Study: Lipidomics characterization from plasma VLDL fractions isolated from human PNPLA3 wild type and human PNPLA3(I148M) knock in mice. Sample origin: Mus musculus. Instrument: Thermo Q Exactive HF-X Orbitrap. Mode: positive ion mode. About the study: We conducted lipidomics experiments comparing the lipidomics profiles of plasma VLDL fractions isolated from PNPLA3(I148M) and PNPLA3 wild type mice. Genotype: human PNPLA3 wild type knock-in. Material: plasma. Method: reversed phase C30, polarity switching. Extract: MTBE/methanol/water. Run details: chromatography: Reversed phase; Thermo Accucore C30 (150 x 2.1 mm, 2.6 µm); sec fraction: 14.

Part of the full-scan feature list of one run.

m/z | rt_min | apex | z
894.7554 | 20.32 | 6.8e6 | 1
944.7707 | 20.34 | 2.4e6 | 1
896.7706 | 20.37 | 2.0e7 | 1
901.7258 | 20.37 | 3.7e6 | 1
967.8078 | 20.38 | 1.6e6 | 1
868.7399 | 20.46 | 7.8e5 | 1
951.7422 | 20.47 | 2.5e6 | 1
1017.8247 | 20.47 | 1.9e6 | 1
946.7866 | 20.48 | 2.4e7 | 1
832.7393 | 20.48 | 6.9e5 | 1
920.7712 | 20.50 | 4.6e7 | 1
870.7554 | 20.50 | 1.8e7 | 1
875.7109 | 20.50 | 2.5e6 | 1
941.7923 | 20.50 | 1.6e6 | 1
968.9160 | 20.50 | 7.6e5 | 1
908.7709 | 20.50 | 6.8e5 | 1
987.8130 | 20.50 | 5.1e5 | 1
925.7263 | 20.51 | 5.5e6 | 1
991.8086 | 20.51 | 3.3e6 | 1
972.8016 | 20.53 | 6.7e5 | -
973.8021 | 20.53 | 6.6e5 | -
941.7038 | 20.53 | 6.5e5 | 1
884.7709 | 20.56 | 1.1e6 | 1
858.7556 | 20.57 | 1.4e6 | 1
343.1727 | 20.60 | 1.9e6 | -
371.2769 | 20.60 | 8.3e5 | -
845.7434 | 20.60 | 5.0e5 | -
927.7420 | 20.64 | 2.9e6 | 1
922.7868 | 20.66 | 1.8e7 | 1
993.8245 | 20.66 | 1.5e6 | 1
896.7711 | 20.69 | 3.0e7 | 1
901.7263 | 20.69 | 4.2e6 | 1
967.8082 | 20.69 | 2.4e6 | 1
908.7706 | 20.69 | 7.4e5 | 1
917.7018 | 20.69 | 5.1e5 | 1
794.7228 | 20.70 | 9.6e5 | 1
851.7105 | 20.76 | 5.5e6 | 1
917.7920 | 20.76 | 3.2e6 | 1
867.6845 | 20.76 | 6.4e5 | 1
846.7554 | 20.78 | 4.2e7 | 1
825.6948 | 20.78 | 6.6e5 | 1
934.7861 | 20.78 | 4.6e5 | -
820.7395 | 20.79 | 4.2e6 | 1
903.7416 | 20.80 | 7.4e6 | 1
919.7155 | 20.80 | 8.4e5 | 1
898.7864 | 20.82 | 9.2e7 | 1
969.8236 | 20.82 | 7.4e6 | 1
224.6913 | 20.82 | 8.1e5 | -
224.6983 | 20.82 | 6.1e5 | -
954.8131 | 20.82 | 5.5e5 | 1
224.9422 | 20.82 | 5.4e5 | -
224.8766 | 20.82 | 4.9e5 | -
1055.8955 | 20.82 | 4.5e5 | -
789.6833 | 20.83 | 1.3e6 | -
965.8274 | 20.83 | 8.2e5 | 1
872.7711 | 20.85 | 1.9e8 | 1
218.1944 | 20.85 | 1.6e6 | 2
939.8117 | 20.85 | 1.4e6 | 1
218.4451 | 20.85 | 9.6e5 | -
914.8161 | 20.85 | 7.0e5 | -
599.5039 | 20.85 | 6.7e5 | -
855.7440 | 20.85 | 6.2e5 | -
877.7259 | 20.86 | 1.4e7 | 1
943.8079 | 20.86 | 1.4e7 | 1
218.1876 | 20.86 | 1.7e6 | 2
915.8141 | 20.86 | 1.3e6 | 1
927.8084 | 20.86 | 1.1e6 | -
1029.8822 | 20.86 | 9.8e5 | 1
218.4384 | 20.86 | 9.8e5 | -
928.7964 | 20.86 | 9.2e5 | 1
575.5032 | 20.86 | 7.9e5 | 1
893.6998 | 20.88 | 1.6e6 | 1
948.8023 | 20.92 | 1.4e7 | 1
972.8001 | 20.92 | 1.2e6 | 1
953.7580 | 20.92 | 1.2e6 | 1
1019.8412 | 20.92 | 1.1e6 | 1
700.6317 | 20.92 | 8.9e5 | -
705.5855 | 20.92 | 4.8e5 | -
993.8244 | 20.93 | 3.2e6 | 1
751.5180 | 20.93 | 7.1e5 | -
922.7868 | 20.95 | 5.0e7 | 1
927.7420 | 20.95 | 4.6e6 | 1
910.7871 | 20.95 | 7.0e5 | 1
943.7210 | 20.95 | 5.0e5 | 1
230.6913 | 20.95 | 5.0e5 | -
815.7832 | 20.95 | 4.6e5 | 1
974.8174 | 20.98 | 1.5e6 | 1
901.7264 | 20.98 | 1.1e6 | 1
760.6668 | 20.98 | 4.8e5 | -
896.7710 | 20.99 | 7.7e6 | 1
886.7867 | 20.99 | 3.6e6 | 1
891.7419 | 20.99 | 5.7e5 | 1
967.8065 | 20.99 | 5.3e5 | 1
852.6820 | 20.99 | 5.1e5 | 1
860.7710 | 21.01 | 5.6e6 | 1
865.7266 | 21.01 | 8.4e5 | 1
931.8090 | 21.01 | 4.8e5 | 1
851.6782 | 21.04 | 7.1e5 | -
924.8022 | 21.08 | 1.5e7 | 1
929.7576 | 21.08 | 2.0e6 | 1
